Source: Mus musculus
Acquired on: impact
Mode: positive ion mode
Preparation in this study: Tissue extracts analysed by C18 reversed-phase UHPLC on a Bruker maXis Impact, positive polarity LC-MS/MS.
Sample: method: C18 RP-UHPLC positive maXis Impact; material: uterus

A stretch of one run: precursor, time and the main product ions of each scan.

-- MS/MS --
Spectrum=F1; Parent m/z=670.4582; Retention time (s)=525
#ProductMz	abundance
670.4550	100
283.2645	7
311.2941	7
668.6201	3
284.2660	2
667.4180	2
312.2946	2
311.2620	1
310.2857	1
331.2074	1
668.4310	1
184.0739	1
447.2908	1
117.0894	1
563.3740	1
505.3377	1
309.2753	1
175.1337	1
621.4070	1
297.2855	1

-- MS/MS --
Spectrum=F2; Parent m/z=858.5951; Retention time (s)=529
#ProductMz	abundance
184.0735	100
858.5946	13
146.9821	11
856.5661	7
185.0776	6
855.5715	5
672.5085	4

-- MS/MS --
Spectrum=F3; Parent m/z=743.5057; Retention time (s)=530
#ProductMz	abundance
184.0733	100
743.5019	15
601.5166	12
703.4678	7
185.0769	5
602.5219	5

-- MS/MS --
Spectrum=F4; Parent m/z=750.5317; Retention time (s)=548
#ProductMz	abundance
184.0727	100
146.9815	62
695.4578	37
571.4673	27
549.4835	23
361.2725	20
387.2876	16
185.0756	9
572.4699	9
611.5406	8
696.4656	7
551.4984	7
362.2770	6
390.2741	5
164.9924	5
164.0078	5
748.5256	5
95.0868	5
86.0957	4
747.4876	4
550.4896	4
697.4718	4

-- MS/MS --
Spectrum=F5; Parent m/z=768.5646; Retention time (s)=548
#ProductMz	abundance
184.0730	100
627.5323	23
146.9816	21
707.4939	14
628.5369	13
766.5663	11
709.5161	10
708.4967	6
563.5349	5
710.5112	4
185.0770	4

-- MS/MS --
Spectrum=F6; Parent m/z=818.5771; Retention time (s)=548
#ProductMz	abundance
184.0730	100
146.9818	17
637.4767	10
761.4656	9
759.5261	9
804.5493	8
185.0766	8
763.4847	7
745.4739	6
639.4930	6
759.4557	6
621.4808	6
762.4670	6
635.4610	6
816.5671	5
638.4768	5
164.0072	5
86.0951	4
815.5650	4
760.5251	4

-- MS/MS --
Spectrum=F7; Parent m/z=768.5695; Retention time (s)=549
#ProductMz	abundance
184.0731	100
627.5325	28
146.9818	26
766.5663	14
628.5391	14
709.5079	13
768.5798	13
707.4924	12
86.0970	6
708.5054	5
710.5095	5
563.5361	5
625.5170	4
185.0759	4

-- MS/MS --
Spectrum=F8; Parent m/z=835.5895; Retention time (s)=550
#ProductMz	abundance
184.0731	100
832.5757	51
649.5123	45
146.9817	45
773.5036	34
833.5801	28
650.5165	21
774.5067	17
651.5251	11
648.5001	10
775.5150	9
627.5283	8
831.5684	8
86.0962	8
772.4908	7
835.5922	7
185.0764	6
341.3038	5
628.5388	4

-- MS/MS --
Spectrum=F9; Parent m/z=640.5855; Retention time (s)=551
#ProductMz	abundance
283.2616	100
640.5847	35
311.2939	33
255.2299	32
284.2655	18
312.2936	5
256.2318	4

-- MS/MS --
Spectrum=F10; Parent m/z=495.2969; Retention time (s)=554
#ProductMz	abundance
495.2976	100
494.5626	12
495.2391	5
495.5694	4
495.5288	1

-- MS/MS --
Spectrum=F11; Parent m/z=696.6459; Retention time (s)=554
#ProductMz	abundance
311.2936	100
184.0728	53
696.6479	28
312.2958	20

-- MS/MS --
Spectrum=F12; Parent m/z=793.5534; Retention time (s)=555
#ProductMz	abundance
184.0730	100
651.5305	39
652.5370	14
146.9814	11
605.5482	8
653.5417	7
185.0765	6
735.4560	5
611.4628	4
782.5657	4

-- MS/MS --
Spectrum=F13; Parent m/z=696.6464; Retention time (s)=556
#ProductMz	abundance
311.2933	100
184.0723	39
696.6464	27
312.2969	20

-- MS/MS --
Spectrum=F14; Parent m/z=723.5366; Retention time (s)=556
#ProductMz	abundance
184.0728	100
540.4704	45
664.4628	44
146.9818	42
723.5341	23
665.4678	20
541.4764	19
361.2692	15
669.4444	12
523.4685	11
337.2724	10
545.4517	10
86.0958	8
666.4708	7
185.0769	7
585.5229	6
720.5906	6
364.2586	5
542.4828	5
721.5844	4
541.4178	4

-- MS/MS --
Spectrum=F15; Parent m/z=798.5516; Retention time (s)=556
#ProductMz	abundance
184.0726	100
621.4816	33
146.9818	24
745.4724	18
599.5021	7
798.5543	5
185.0774	5
655.5588	5
86.0966	4

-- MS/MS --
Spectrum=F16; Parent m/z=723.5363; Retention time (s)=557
#ProductMz	abundance
184.0726	100
540.4732	41
664.4639	35
146.9817	28
723.5391	23
541.4733	13
665.4642	12
669.4440	12
361.2761	11
523.4723	10
185.0753	8
545.4515	7
585.5163	7
542.4833	7
279.2699	5
668.4930	5
359.2556	5
337.2754	5
666.4795	4
721.5940	4

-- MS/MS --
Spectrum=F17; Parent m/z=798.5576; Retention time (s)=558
#ProductMz	abundance
184.0725	100
621.4825	28
146.9814	25
745.4725	18
599.5002	7
185.0764	5
798.5557	5
655.5553	4

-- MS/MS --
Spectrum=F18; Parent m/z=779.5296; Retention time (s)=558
#ProductMz	abundance
184.0727	100
146.9815	13
723.4893	7
599.4971	6
185.0758	5

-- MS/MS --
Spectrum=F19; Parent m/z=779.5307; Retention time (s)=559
#ProductMz	abundance
184.0727	100
146.9813	14
723.4891	8
599.4974	7

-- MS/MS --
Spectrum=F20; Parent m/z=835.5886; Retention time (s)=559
#ProductMz	abundance
184.0729	100
832.5767	49
146.9814	41
649.5120	38
773.5015	32
833.5806	26
650.5162	18
774.5079	15
651.5273	10
775.5166	9
627.5302	8
648.5012	8
835.5961	7
831.5648	7
86.0960	6
185.0765	5
772.4945	5

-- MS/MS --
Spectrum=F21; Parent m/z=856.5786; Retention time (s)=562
#ProductMz	abundance
856.5754	100
146.9815	91
673.5115	83
797.5034	77
853.0757	72
184.0731	54
853.5804	46
674.5118	37
798.5096	32
799.5188	30
852.5690	30
651.5279	21
675.5278	21
305.9783	18
86.0974	16
854.5656	16
854.0814	16
677.5453	13
801.5298	11
676.5306	11
653.5507	10
800.5249	9
164.9922	8
365.3064	7
207.9975	7
652.5399	6
185.0762	5
655.5599	4
489.2301	4
678.5449	4
802.5242	4
854.4625	4

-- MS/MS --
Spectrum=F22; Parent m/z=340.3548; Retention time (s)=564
#ProductMz	abundance
340.3551	100
88.0755	11
338.3448	3

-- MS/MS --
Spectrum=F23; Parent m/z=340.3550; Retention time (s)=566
#ProductMz	abundance
340.3542	100
88.0748	13
338.3422	4

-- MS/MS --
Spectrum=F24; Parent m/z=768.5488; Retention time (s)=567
#ProductMz	abundance
627.5297	100
184.0725	66
628.5314	48
341.3030	27
146.9813	16
709.5057	14
629.5364	12
342.3047	8
203.1787	7
710.5125	7
766.5688	7
563.5372	6
707.4962	6
330.2783	5
185.0750	5
86.0962	4

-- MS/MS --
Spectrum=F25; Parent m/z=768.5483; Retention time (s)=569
#ProductMz	abundance
627.5298	100
184.0724	61
628.5320	49
341.3025	30
146.9816	12
709.5084	11
629.5375	9
342.3067	7
710.5108	7
330.2749	6
203.1789	6
766.5696	6
563.5363	5

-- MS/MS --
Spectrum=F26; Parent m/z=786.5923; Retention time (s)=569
#ProductMz	abundance
184.0723	100
146.9810	19
783.5623	18
185.0754	9
724.4896	8
784.5690	8
600.4965	7
578.5169	4

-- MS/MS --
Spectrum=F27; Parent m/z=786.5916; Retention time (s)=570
#ProductMz	abundance
184.0726	100
146.9812	18
783.5638	17
784.5699	8
600.4979	7
724.4905	7
185.0758	7
578.5176	5
599.4948	4

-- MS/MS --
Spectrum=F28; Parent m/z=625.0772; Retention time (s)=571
#ProductMz	abundance
622.0234	100
623.0261	18
540.0013	11
477.9843	4

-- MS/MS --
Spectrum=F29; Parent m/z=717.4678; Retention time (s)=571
#ProductMz	abundance
184.0717	100
717.4686	23
185.0747	4

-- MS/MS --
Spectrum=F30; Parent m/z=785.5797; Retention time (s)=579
#ProductMz	abundance
184.0720	100
146.9809	23
782.5578	21
723.4843	11
783.5626	11
599.4946	11
577.5137	7
724.4888	6
729.4758	5
185.0751	5
600.4990	5

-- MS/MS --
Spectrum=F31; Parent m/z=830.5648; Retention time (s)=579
#ProductMz	abundance
184.0721	100
830.5562	74
146.9813	73
647.4933	68
771.4835	53
649.5127	44
773.5024	44
772.4921	31
648.4942	24
650.5096	16
625.5121	14
627.5254	13
86.0954	12
651.5217	11
774.5009	10
185.0739	8
774.5657	8
644.4712	8
775.5146	7
164.9900	7
827.5385	6
628.5308	6
650.5849	5
747.4869	5
489.2285	5
645.4742	5
776.5895	4

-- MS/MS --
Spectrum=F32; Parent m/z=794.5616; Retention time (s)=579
#ProductMz	abundance
184.0720	100
164.0070	20
146.9801	19
650.5162	18
791.5347	17
653.5438	12
748.4911	10
651.5190	9
649.5091	9
792.5800	9
792.5391	8
120.9655	8
185.0736	7
654.5426	6
737.4636	6
747.4852	6
628.5381	6
780.5463	5
86.0966	4
613.4768	4
755.4871	4
652.5331	4
606.5416	4
782.5585	4

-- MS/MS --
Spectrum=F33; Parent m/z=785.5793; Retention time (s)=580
#ProductMz	abundance
184.0721	100
146.9808	25
782.5579	17
723.4860	10
783.5633	9
599.4943	9
577.5107	6
185.0751	5
729.4773	5
724.4896	5

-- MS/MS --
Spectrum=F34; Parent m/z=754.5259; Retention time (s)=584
#ProductMz	abundance
184.0721	100
146.9808	11
389.3026	5
697.4697	5

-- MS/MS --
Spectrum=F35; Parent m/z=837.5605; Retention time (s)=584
#ProductMz	abundance
184.0716	100
837.5659	40
651.5266	32
834.5903	21
146.9797	16
652.5313	13
835.5978	10
775.5156	8
781.5067	8
207.9979	6
653.5375	6
185.0726	5
776.5862	5
652.5941	5

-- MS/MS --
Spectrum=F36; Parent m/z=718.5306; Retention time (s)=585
#ProductMz	abundance
577.5132	100
184.0718	88
578.5192	54
264.2667	14
716.7977	10
282.2759	9
265.2540	9
308.2930	6
579.5211	6
239.2323	6
97.1011	5
715.4996	5
252.2683	4
339.2856	4
518.4872	4
121.1019	4

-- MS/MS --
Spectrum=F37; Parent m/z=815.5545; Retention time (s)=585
#ProductMz	abundance
184.0725	100
815.5536	55
812.5135	14
755.4905	13
146.9809	10
813.5121	9
756.4961	6
185.0753	6
631.5031	5
812.6015	5
757.5029	4

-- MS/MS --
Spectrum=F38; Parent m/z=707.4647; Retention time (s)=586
#ProductMz	abundance
184.0729	100
707.4626	70
311.2933	20
528.4658	12
652.4609	11
185.0740	8

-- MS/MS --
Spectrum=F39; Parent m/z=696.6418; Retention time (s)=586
#ProductMz	abundance
311.2914	100
696.6423	27
312.2951	23
693.4572	8
693.1229	6

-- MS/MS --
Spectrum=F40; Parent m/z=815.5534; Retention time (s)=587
#ProductMz	abundance
184.0720	100
815.5542	85
755.4922	15
812.5084	15
146.9797	12
813.5114	11
185.0762	8
756.4949	5
812.6117	5
631.5010	5
207.9992	5
